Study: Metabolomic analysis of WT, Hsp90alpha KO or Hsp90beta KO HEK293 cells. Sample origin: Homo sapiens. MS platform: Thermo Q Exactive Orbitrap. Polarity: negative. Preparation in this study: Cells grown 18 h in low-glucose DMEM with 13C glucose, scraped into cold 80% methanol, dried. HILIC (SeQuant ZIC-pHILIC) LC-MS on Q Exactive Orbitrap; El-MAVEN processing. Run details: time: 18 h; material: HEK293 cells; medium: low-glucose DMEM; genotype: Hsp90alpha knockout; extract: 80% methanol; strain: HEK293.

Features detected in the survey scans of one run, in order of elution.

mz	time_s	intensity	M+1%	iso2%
189.031	430	3.6e4	-	-
188.056	430	3.3e4	-	-
121.051	431	2.4e5	-	-
148.007	431	1.1e5	-	-
185.085	431	8.0e4	-	-
188.010	431	6.6e4	-	-
288.040	431	6.3e4	-	-
452.083	431	5.6e4	-	-
294.057	431	4.7e4	-	-
436.105	431	3.4e4	-	-
212.054	432	2.3e5	-	-
167.056	432	4.7e4	-	-
162.042	432	4.7e4	-	-
125.064	432	4.4e4	-	-
273.101	432	4.3e4	-	-
92.928	432	4.1e4	-	-
141.067	432	3.4e4	-	-
104.035	432	3.3e4	-	-
223.020	435	3.2e5	-	-
246.981	435	8.8e4	-	-
204.971	435	5.8e4	-	-
169.062	436	1.3e5	-	-
354.102	436	8.0e4	-	-
219.977	436	3.6e4	-	-
188.000	436	3.3e4	-	-
144.067	437	2.8e5	-	-
283.029	437	1.1e5	-	-
248.021	437	7.0e4	-	-
263.012	437	6.5e4	-	-
223.977	437	4.4e4	-	-
176.981	437	4.0e4	-	-
328.984	437	3.5e4	-	-
141.011	437	3.3e4	-	-
272.075	439	9.8e4	-	-
381.009	439	8.8e4	-	-
250.995	439	3.4e4	-	-
299.006	440	2.5e5	9	-
193.082	440	2.3e5	-	-
193.028	440	1.1e5	-	-
173.093	440	5.7e4	-	-
132.982	440	5.7e4	-	-
248.031	440	5.5e4	-	-
274.962	440	5.0e4	-	-
142.754	440	3.5e4	-	-
119.039	441	7.2e4	-	-
202.026	441	6.6e4	-	-
256.996	442	6.0e4	-	-
443.075	444	5.1e4	-	-
130.061	444	4.5e4	-	-
155.035	444	4.3e4	-	-
234.055	444	4.1e4	-	-
134.895	444	4.1e4	-	-
345.094	444	4.1e4	-	-
178.978	444	3.5e4	-	-
220.082	444	3.4e4	-	-
449.092	444	3.4e4	-	-
94.990	445	2.0e5	-	-
172.062	445	1.8e5	12	-
307.068	445	9.7e4	-	-
263.054	445	6.0e4	-	-
119.039	445	4.2e4	-	-
301.120	445	3.3e4	-	-
332.145	446	2.8e5	9	-
367.089	446	1.3e5	22	-
361.072	446	9.6e4	-	-
256.059	446	7.7e4	-	-
187.072	446	6.7e4	-	-
420.199	446	4.5e4	-	-
271.070	446	4.3e4	-	-
239.009	446	4.1e4	-	-
130.015	446	3.7e4	-	-
201.034	446	3.6e4	-	-
196.029	447	2.6e5	-	-
178.018	447	5.9e4	-	-
204.080	447	4.7e4	-	-
323.041	447	4.4e4	-	-
223.082	447	4.1e4	-	-
133.014	447	3.9e4	-	-
162.982	447	3.4e4	-	-
261.041	449	3.0e5	14	26
374.116	449	2.6e5	18	-
216.088	449	1.9e5	10	-
429.154	449	1.8e5	26	-
372.058	449	7.4e4	-	-
407.172	449	7.1e4	-	-
450.102	449	7.0e4	-	-
343.044	449	6.1e4	-	-
352.134	449	5.9e4	-	-
326.125	449	5.8e4	-	-
301.060	449	5.6e4	-	-
119.031	449	4.6e4	-	-
532.104	449	4.1e4	-	-
487.113	449	4.1e4	-	-
242.079	449	3.5e4	-	-
155.002	450	2.9e5	-	-
290.055	450	1.7e5	-	-
456.119	450	7.7e4	-	-
288.060	450	6.4e4	-	-
309.086	450	5.2e4	-	-
288.120	450	5.1e4	-	-
225.064	450	5.0e4	-	-
239.060	450	4.6e4	-	-
203.091	450	3.9e4	-	-
288.006	450	3.8e4	-	-
319.077	451	4.1e5	9	11
306.033	451	3.7e5	-	-
312.050	451	1.8e5	-	-
149.043	451	1.4e5	-	-
395.063	451	1.0e5	-	-
100.040	451	1.0e5	-	-
149.041	451	8.5e4	-	-
232.026	451	8.3e4	-	-
270.039	451	6.9e4	-	-
246.021	451	6.6e4	-	-
401.080	451	6.4e4	-	-
379.085	451	6.2e4	-	-
216.031	451	6.1e4	-	-
220.996	451	5.3e4	-	-
297.095	451	4.9e4	-	-
116.051	451	4.1e4	-	-
470.039	451	3.7e4	-	-
184.020	451	3.4e4	-	-
140.072	451	3.4e4	-	-
169.991	451	3.3e4	-	-
206.002	452	3.2e5	-	-
188.036	452	2.1e5	-	-
388.036	452	1.4e5	-	-
207.999	452	1.2e5	-	-
477.066	452	7.0e4	-	-
152.057	452	5.0e4	-	-
281.988	452	4.6e4	-	-
215.033	453	6.6e4	-	-
264.022	453	6.3e4	-	-
150.023	453	6.3e4	-	-
173.045	453	3.7e4	-	-
148.034	453	3.5e4	-	-
306.058	455	1.4e5	-	-
233.021	455	1.4e5	-	-
219.077	455	8.7e4	-	-
199.072	455	5.7e4	-	-
132.030	455	3.7e4	-	-
414.095	455	3.5e4	-	-
292.140	456	7.1e4	-	-
331.095	456	6.4e4	-	-
363.992	456	4.0e4	-	-
394.053	456	3.5e4	-	-
298.160	457	3.0e5	-	-
218.020	457	1.1e5	-	-
139.051	457	8.0e4	-	-
248.079	457	3.4e4	-	-
201.088	457	3.3e4	-	-
242.065	458	2.2e5	-	-
325.065	458	1.5e5	-	-
301.021	458	8.6e4	-	-
245.039	458	8.3e4	-	-
404.131	458	5.2e4	-	-
324.068	458	4.6e4	-	-
163.072	458	4.6e4	-	-
133.052	458	4.3e4	-	-
183.044	458	4.3e4	-	-
229.048	458	4.0e4	-	-
318.051	458	3.9e4	-	-
265.044	458	3.6e4	-	-
182.021	458	3.5e4	-	-
260.057	460	1.0e5	-	-
336.043	460	4.7e4	-	-
263.067	460	4.5e4	-	-
264.047	460	4.1e4	-	-
164.035	461	7.1e4	-	-
204.098	461	4.3e4	-	-
272.075	461	4.0e4	-	-
315.096	461	3.9e4	-	-
332.027	461	3.8e4	-	-
208.036	461	3.5e4	-	-
192.034	462	6.4e4	-	-
187.001	462	5.5e4	-	-
283.042	462	4.8e4	-	-
111.009	463	1.2e5	-	-
328.040	463	8.0e4	-	-
313.039	463	4.8e4	-	-
406.183	463	4.5e4	-	-
234.046	463	4.3e4	-	-
157.013	463	4.2e4	-	-
164.058	463	3.6e4	-	-
125.001	465	1.8e5	-	-
283.068	465	8.0e4	-	-
286.051	465	5.8e4	-	-
316.062	465	5.7e4	-	-
291.057	465	5.1e4	-	-
203.045	465	4.9e4	-	-
280.034	466	2.6e5	-	-
246.981	466	1.1e5	-	-
389.038	466	7.0e4	-	-
274.962	466	7.0e4	-	-
220.022	466	6.6e4	-	-
193.062	466	6.5e4	-	-
92.030	467	2.6e5	-	-
219.525	467	1.8e5	-	-
208.583	467	1.6e5	-	-
261.047	467	1.4e5	-	-
